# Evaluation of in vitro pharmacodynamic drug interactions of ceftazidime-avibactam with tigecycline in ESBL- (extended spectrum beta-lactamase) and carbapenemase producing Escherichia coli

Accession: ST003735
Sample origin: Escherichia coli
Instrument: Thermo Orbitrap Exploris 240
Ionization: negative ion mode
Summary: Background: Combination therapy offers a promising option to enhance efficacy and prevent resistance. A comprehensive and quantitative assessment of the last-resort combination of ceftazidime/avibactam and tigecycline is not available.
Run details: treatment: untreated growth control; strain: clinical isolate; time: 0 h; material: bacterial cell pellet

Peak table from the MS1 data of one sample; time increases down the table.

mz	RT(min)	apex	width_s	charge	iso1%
107.0364	0.13	4.4e5	3	-	-
145.0522	0.13	3.2e5	3	-	-
132.0569	0.13	3.1e5	4	-	-
120.0569	0.13	2.1e5	4	-	-
133.0521	0.13	1.8e5	4	-	-
118.0412	0.13	1.6e5	4	-	-
105.0460	0.13	1.3e5	4	-	-
147.0678	0.13	1.2e5	4	-	-
150.0675	0.13	1.1e5	4	-	-
138.0675	0.13	8.0e4	4	-	-
65.0146	0.14	1.2e6	4	-	-
186.0788	0.14	2.4e5	3	1	9
157.0522	0.14	2.4e5	3	-	-
130.0412	0.14	2.1e5	4	-	-
131.0365	0.14	1.4e5	3	-	-
225.0896	0.14	1.3e5	3	-	-
148.0518	0.14	1.3e5	4	-	-
116.0256	0.14	8.9e4	3	-	-
183.0678	0.14	7.9e4	3	-	-
134.0725	0.14	7.7e4	3	-	-
161.0835	0.14	7.6e4	3	-	-
171.8319	0.18	1.4e5	7	-	-
61.0182	0.19	2.1e6	5	-	-
194.9060	0.20	1.9e6	8	-	-
61.0181	0.23	2.1e6	4	-	-
171.0679	0.23	3.5e5	4	-	-
157.0522	0.23	3.0e5	4	-	-
159.0678	0.23	2.4e5	2	-	-
198.0787	0.23	1.7e5	4	-	-
148.0518	0.23	1.4e5	4	-	-
213.0896	0.23	1.4e5	4	-	-
136.0518	0.23	1.3e5	4	-	-
225.0896	0.23	1.2e5	3	-	-
183.0678	0.23	1.0e5	4	-	-
210.0787	0.23	1.0e5	3	-	-
162.0675	0.23	9.9e4	4	-	-
212.0944	0.23	9.8e4	4	-	-
184.0630	0.23	9.2e4	3	-	-
185.0835	0.23	9.0e4	5	-	-
239.1053	0.23	8.2e4	4	-	-
158.0726	0.23	7.1e4	4	-	-
216.0892	0.23	7.1e4	3	-	-
65.0146	0.25	1.3e6	9	-	-
109.0408	0.25	6.5e5	4	-	-
91.0302	0.25	6.1e5	4	-	-
107.0364	0.25	5.4e5	4	-	-
145.0521	0.25	4.8e5	4	-	-
132.0569	0.25	4.0e5	4	-	-
124.0518	0.25	3.1e5	4	-	-
130.0412	0.25	2.9e5	4	-	-
120.0569	0.25	2.7e5	4	-	-
186.0787	0.25	2.6e5	4	-	-
131.0365	0.25	2.3e5	3	-	-
133.0521	0.25	2.2e5	4	-	-
118.0412	0.25	2.1e5	4	-	-
105.0459	0.25	1.7e5	4	-	-
147.0678	0.25	1.7e5	4	-	-
121.0521	0.25	1.5e5	4	-	-
123.0565	0.25	1.5e5	4	-	-
172.0631	0.25	1.4e5	4	-	-
150.0674	0.25	1.3e5	4	-	-
173.0835	0.25	1.3e5	4	-	-
66.0098	0.25	1.2e5	4	-	-
122.0361	0.25	1.1e5	4	-	-
144.0569	0.25	1.1e5	4	-	-
138.0674	0.25	1.1e5	3	-	-
134.0725	0.25	1.0e5	4	-	-
161.0835	0.25	1.0e5	4	-	-
96.0568	0.25	9.6e4	4	-	-
116.0256	0.25	9.4e4	3	-	-
104.0256	0.25	8.6e4	4	-	-
146.0726	0.25	8.4e4	4	-	-
107.0381	0.25	8.0e4	4	-	-
90.0098	0.25	7.9e4	4	-	-
108.0568	0.25	7.7e4	3	-	-
202.0736	0.25	7.3e4	4	-	-
121.0297	0.25	7.2e4	27	-	-
61.0183	0.29	1.9e6	3	-	-
116.9287	0.29	4.1e5	29	-	-
66.0099	0.30	1.1e5	2	-	-
61.0182	0.33	2.1e6	3	-	-
172.9581	0.33	3.5e5	37	-	-
61.0182	0.35	1.9e6	2	-	-
171.8320	0.35	1.5e5	12	-	-
194.9061	0.36	1.7e6	5	-	-
65.0146	0.37	1.2e6	6	-	-
83.0252	0.37	1.0e6	5	-	-
107.0365	0.37	3.8e5	3	-	-
145.0522	0.37	3.3e5	3	-	-
132.0569	0.37	2.8e5	3	-	-
107.0445	0.37	2.5e5	3	-	-
130.0412	0.37	2.2e5	3	-	-
131.0365	0.37	1.8e5	3	-	-
118.0413	0.37	1.8e5	3	-	-
96.0568	0.37	7.5e4	3	-	-
225.0896	0.42	1.2e5	3	-	-
210.0787	0.42	1.1e5	3	-	-
185.0835	0.42	9.3e4	3	-	-
183.0678	0.42	8.8e4	3	-	-
92.0255	0.43	3.9e5	3	-	-
68.0143	0.43	3.2e5	6	-	-
90.0098	0.43	3.1e5	3	-	-
67.0302	0.43	2.8e5	3	-	-
66.0098	0.43	2.5e5	3	-	-
116.0256	0.43	1.5e5	3	-	-
79.0302	0.43	1.1e5	3	-	-
61.0182	0.45	2.0e6	6	-	-
61.0181	0.47	1.9e6	3	-	-
85.0296	0.48	2.4e5	10	-	-
171.0679	0.49	4.1e5	6	1	11
157.0522	0.49	3.0e5	5	1	11
159.0679	0.49	2.9e5	5	1	9
198.0787	0.49	1.6e5	5	-	-
173.0835	0.49	1.6e5	3	-	-
213.0897	0.49	1.5e5	3	-	-
172.0631	0.49	1.4e5	5	-	-
225.0897	0.49	1.3e5	5	-	-
210.0788	0.49	1.2e5	3	-	-
161.0835	0.49	1.2e5	4	-	-
212.0945	0.49	1.1e5	3	-	-
189.0785	0.49	1.0e5	6	-	-
177.0784	0.49	1.0e5	6	-	-
183.0678	0.49	1.0e5	3	-	-
185.0836	0.49	9.8e4	3	-	-
184.0632	0.49	9.7e4	3	-	-
162.0675	0.49	8.3e4	6	-	-
190.0737	0.49	8.2e4	5	-	-
188.0945	0.49	8.1e4	3	-	-
169.0523	0.49	7.8e4	3	-	-
239.1053	0.49	7.6e4	3	-	-
202.0737	0.49	7.2e4	6	-	-
109.0409	0.50	7.1e5	7	1	5
91.0303	0.50	6.4e5	5	1	5
107.0365	0.50	6.2e5	4	-	-
145.0522	0.50	5.3e5	5	1	7
132.0569	0.50	4.7e5	4	1	7
124.0518	0.50	4.2e5	8	-	-
133.0522	0.50	3.2e5	4	-	-
130.0412	0.50	3.1e5	5	1	10
120.0569	0.50	3.0e5	5	1	7
131.0365	0.50	2.9e5	2	-	-
118.0412	0.50	2.7e5	5	-	-
123.0566	0.50	2.0e5	5	-	-
105.0460	0.50	1.9e5	5	-	-
147.0678	0.50	1.9e5	5	-	-
148.0519	0.50	1.6e5	5	-	-
138.0675	0.50	1.6e5	4	-	-
122.0361	0.50	1.4e5	8	-	-
150.0675	0.50	1.4e5	6	-	-
107.0252	0.50	1.1e5	5	-	-
134.0726	0.50	1.1e5	7	-	-
144.0569	0.50	9.9e4	5	-	-
108.0569	0.50	9.1e4	4	-	-
146.0726	0.50	9.0e4	5	-	-
104.0256	0.50	7.8e4	4	-	-
81.0459	0.50	7.2e4	4	-	-
61.0182	0.52	2.0e6	5	-	-
61.0182	0.58	2.0e6	8	-	-
68.0143	0.62	3.3e5	6	-	-
130.0412	0.62	2.4e5	6	-	-
148.0518	0.62	1.5e5	6	-	-
96.0568	0.62	1.2e5	3	-	-
107.0252	0.62	1.1e5	3	-	-
116.0256	0.62	9.8e4	3	-	-
104.0255	0.62	9.7e4	3	-	-
93.0095	0.62	7.5e4	3	-	-
149.0471	0.62	7.2e4	6	-	-
90.0098	0.63	3.1e5	2	-	-
79.0302	0.63	1.2e5	2	-	-
69.0095	0.63	9.0e4	3	-	-
66.0179	0.63	7.9e4	3	-	-
108.0205	0.63	7.8e4	4	-	-
99.0201	0.63	7.3e4	3	-	-
683.5405	0.66	9.2e5	3	1	55
673.5114	0.66	2.2e5	4	1	57
171.8320	0.66	1.8e5	16	-	-
165.0410	0.67	2.2e6	4	-	-
313.0788	0.67	1.7e6	5	-	-
70.8380	0.67	1.2e6	2	-	-
569.4726	0.67	1.0e6	4	1	35
581.5264	0.67	6.3e5	4	1	35
609.5576	0.67	6.1e5	4	1	37
70.9495	0.67	5.6e5	2	-	-
489.2778	0.67	5.1e5	4	1	35
66.1720	0.67	4.2e5	2	-	-
726.5580	0.67	3.4e5	3	-	-
651.5200	0.67	3.2e5	4	1	51
297.0473	0.67	3.2e5	7	-	-
598.5164	0.67	3.0e5	5	-	-
713.5514	0.67	2.6e5	4	-	-
166.0406	0.67	2.5e5	5	-	-
485.0691	0.67	2.5e5	5	-	-
315.0756	0.67	2.5e5	4	-	-
641.0902	0.67	2.1e5	4	1	33
599.5299	0.67	2.0e5	3	-	-
69.2867	0.67	2.0e5	3	-	-
235.1216	0.67	1.5e5	5	-	-
444.3698	0.67	1.4e5	4	-	-
149.0097	0.67	1.4e5	5	-	-
679.5513	0.67	1.1e5	2	-	-
727.5665	0.68	1.5e6	4	1	55
567.5108	0.68	1.3e6	4	1	36
651.6046	0.68	1.0e6	4	1	46
366.3384	0.68	6.5e5	5	1	26
701.5299	0.68	6.3e5	3	1	57
625.5049	0.68	4.8e5	4	1	54
705.5974	0.68	4.5e5	4	1	50
653.5323	0.68	2.9e5	4	1	60
539.4795	0.68	2.4e5	3	-	-
680.5398	0.68	2.1e5	4	1	50
555.5359	0.68	2.1e5	3	-	-
384.3490	0.68	2.0e5	3	-	-
609.5218	0.68	2.0e5	3	-	-
443.4111	0.68	1.8e5	4	-	-
209.1548	0.68	1.6e5	6	-	-
452.3751	0.68	1.6e5	4	-	-
414.3595	0.68	1.6e5	4	-	-
395.2632	0.68	1.5e5	4	-	-
251.0594	0.68	1.5e5	6	-	-
549.5254	0.68	1.5e5	4	-	-
873.6215	0.68	1.4e5	3	-	-
324.2913	0.68	1.3e5	3	-	-
167.0379	0.68	1.3e5	5	-	-
313.2862	0.68	1.3e5	3	-	-
527.4684	0.68	1.3e5	4	-	-
725.5514	0.68	1.2e5	2	-	-
543.4644	0.68	1.1e5	4	-	-
513.4529	0.68	1.1e5	2	-	-
499.4008	0.68	1.1e5	3	-	-
667.5460	0.68	1.1e5	3	-	-
578.5268	0.68	1.0e5	2	-	-
639.6292	0.68	9.5e4	2	-	-
109.0408	0.69	2.0e6	3	-	-
145.0522	0.69	1.8e6	3	-	-
107.0364	0.69	1.8e6	4	-	-
451.4525	0.69	1.6e6	4	1	36
91.0302	0.69	1.4e6	3	-	-
132.0569	0.69	1.3e6	4	-	-
493.4993	0.69	1.2e6	4	1	35
107.0445	0.69	1.2e6	4	-	-
131.0365	0.69	1.1e6	4	-	-
124.0518	0.69	1.1e6	4	-	-
92.0255	0.69	1.1e6	4	-	-
120.0569	0.69	9.7e5	4	-	-
130.0412	0.69	9.0e5	4	-	-
118.0412	0.69	8.2e5	4	-	-
449.4369	0.69	8.2e5	5	1	30
133.0521	0.69	8.2e5	4	-	-
157.0521	0.69	8.1e5	5	-	-
535.5462	0.69	7.8e5	4	1	44
465.4681	0.69	7.7e5	4	1	35
159.0679	0.69	7.3e5	6	-	-
67.0302	0.69	7.1e5	4	-	-
66.0098	0.69	6.8e5	4	-	-
68.0143	0.69	6.5e5	3	-	-
428.3750	0.69	6.5e5	4	1	32
171.0678	0.69	6.4e5	4	-	-
491.4835	0.69	6.1e5	4	1	36
186.0788	0.69	5.3e5	6	-	-
105.0459	0.69	5.2e5	4	-	-
577.5932	0.69	5.2e5	4	1	43
163.0626	0.69	4.8e5	3	-	-
65.9986	0.69	4.8e5	4	-	-
121.0521	0.69	4.7e5	4	-	-
549.5615	0.69	4.4e5	4	-	-
82.0299	0.69	4.3e5	5	-	-
123.0566	0.69	4.3e5	4	-	-
110.0361	0.69	4.3e5	4	-	-
82.0411	0.69	4.0e5	4	-	-
97.0408	0.69	3.8e5	4	-	-
136.0518	0.69	3.7e5	3	-	-
533.5305	0.69	3.5e5	3	1	47
396.2187	0.69	3.3e5	4	-	-
314.0779	0.69	3.3e5	5	-	-
95.0252	0.69	3.1e5	4	-	-
393.3745	0.69	2.9e5	5	-	-
575.5772	0.69	2.8e5	4	-	-
471.4423	0.69	2.7e5	4	-	-
591.6085	0.69	2.6e5	4	1	51
296.2596	0.69	2.6e5	4	-	-
437.4369	0.69	2.5e5	4	-	-
485.4217	0.69	2.5e5	4	-	-
442.3908	0.69	2.4e5	4	-	-
175.0628	0.69	2.3e5	4	-	-
412.3802	0.69	2.3e5	4	-	-
463.4524	0.69	2.2e5	4	-	-
200.0944	0.69	1.9e5	4	-	-
479.4838	0.69	1.9e5	3	-	-
426.3596	0.69	1.8e5	3	-	-
338.3070	0.69	1.8e5	4	-	-
626.5476	0.69	1.6e5	6	-	-
399.3486	0.69	1.6e5	4	-	-
351.2331	0.69	1.5e5	3	-	-
429.3954	0.69	1.5e5	3	-	-
352.3227	0.69	1.5e5	3	-	-
591.5728	0.69	1.3e5	2	-	-
441.3951	0.69	1.3e5	4	-	-
445.3902	0.69	1.2e5	3	-	-
485.4578	0.69	1.2e5	2	-	-
385.3693	0.69	1.1e5	3	-	-
365.3431	0.70	1.8e6	5	1	24
381.3745	0.70	1.5e6	5	1	26
407.3901	0.70	1.4e6	4	1	33
233.1913	0.70	1.2e6	4	-	-
242.1764	0.70	1.0e6	4	-	-
419.2306	0.70	9.8e5	4	1	20
423.4214	0.70	9.8e5	5	1	42
310.2754	0.70	9.4e5	4	1	22
349.2423	0.70	5.9e5	6	-	-
351.3274	0.70	5.2e5	4	-	-
507.5148	0.70	5.2e5	4	1	40
403.2357	0.70	5.0e5	6	1	29
395.3901	0.70	4.8e5	4	-	-
372.3126	0.70	4.8e5	4	-	-
619.6401	0.70	3.9e5	4	1	37
401.3280	0.70	3.6e5	4	-	-
381.2477	0.70	3.1e5	6	-	-
412.3438	0.70	2.8e5	5	-	-
465.4315	0.70	2.7e5	4	-	-
359.3173	0.70	2.5e5	4	-	-
379.3588	0.70	2.4e5	4	-	-
443.3747	0.70	2.4e5	4	-	-
417.2509	0.70	2.3e5	7	-	-
282.2443	0.70	2.2e5	3	-	-
328.2861	0.70	2.2e5	4	-	-
661.6870	0.70	2.0e5	3	-	-
435.4214	0.70	1.9e5	4	-	-
401.3642	0.70	1.9e5	4	-	-
633.6554	0.70	1.9e5	3	-	-
396.3489	0.70	1.8e5	3	-	-
513.4891	0.70	1.6e5	3	-	-
357.3017	0.70	1.5e5	5	-	-
477.4680	0.70	1.2e5	4	-	-
453.3954	0.71	8.9e5	6	1	37
417.3228	0.71	8.3e5	4	1	19
353.3430	0.71	7.9e5	4	-	-
389.2915	0.71	7.1e5	5	-	-
250.1450	0.71	5.9e5	5	1	24
320.1618	0.71	4.5e5	4	-	-
415.3072	0.71	3.4e5	6	-	-
387.3489	0.71	2.7e5	3	-	-
408.2065	0.71	2.4e5	3	-	-
262.1813	0.71	2.4e5	4	-	-
386.3283	0.71	2.2e5	4	-	-
359.2809	0.71	1.9e5	9	-	-
815.5438	0.71	1.9e5	4	-	-
399.3121	0.71	1.6e5	3	-	-
481.3329	0.71	1.6e5	6	-	-
415.3435	0.71	1.5e5	3	-	-
848.5340	0.71	1.3e5	3	-	-
401.2915	0.71	1.2e5	3	-	-
420.2510	0.72	1.4e6	4	1	24
337.3115	0.72	1.2e6	5	1	26
787.5125	0.72	5.6e5	5	-	-
437.2411	0.72	5.0e5	6	-	-
387.2762	0.72	2.8e5	5	-	-
425.3643	0.72	2.3e5	3	-	-
773.5138	0.72	2.2e5	4	-	-
317.1396	0.72	2.1e5	4	-	-
439.3797	0.72	2.0e5	3	-	-
343.3223	0.72	1.8e5	3	-	-
800.5437	0.72	1.2e5	4	-	-
337.2059	0.73	2.1e6	4	1	17
221.1549	0.73	1.9e6	5	1	18
658.5163	0.73	1.2e6	4	1	41
321.2109	0.73	8.5e5	5	-	-
167.1443	0.73	8.0e5	3	-	-
254.1399	0.73	5.9e5	4	-	-
406.2354	0.73	5.5e5	5	-	-
298.1660	0.73	5.5e5	4	-	-
489.3256	0.73	3.9e5	4	-	-
397.3330	0.73	2.9e5	2	-	-
317.2699	0.73	2.4e5	4	-	-
246.1502	0.73	2.1e5	3	-	-
167.0715	0.73	1.5e5	8	-	-
410.2222	0.74	2.1e6	3	1	18
379.2528	0.74	1.6e6	4	1	15
381.2325	0.74	1.3e6	4	-	-
353.2161	0.74	1.2e6	4	1	19
309.2802	0.74	8.6e5	6	-	-
239.1655	0.74	8.6e5	4	-	-
425.2584	0.74	7.4e5	3	-	-
225.1498	0.74	6.6e5	4	-	-
700.4363	0.74	6.4e5	4	1	63
191.1079	0.74	6.3e5	4	-	-
240.0594	0.74	6.3e5	7	-	-
377.2371	0.74	5.8e5	4	-	-
426.2172	0.74	5.8e5	2	-	-
656.5007	0.74	5.7e5	3	-	-
224.0282	0.74	5.1e5	3	-	-
714.4520	0.74	5.1e5	4	1	68
571.4971	0.74	4.8e5	4	-	-
567.5360	0.74	4.2e5	6	-	-
70.8167	0.74	4.2e5	4	-	-
381.3381	0.74	3.7e5	7	-	-
417.2113	0.74	3.3e5	3	-	-
314.1614	0.74	3.0e5	4	-	-
194.0824	0.74	3.0e5	3	-	-
365.2368	0.74	2.9e5	4	-	-
423.3849	0.74	2.7e5	6	-	-
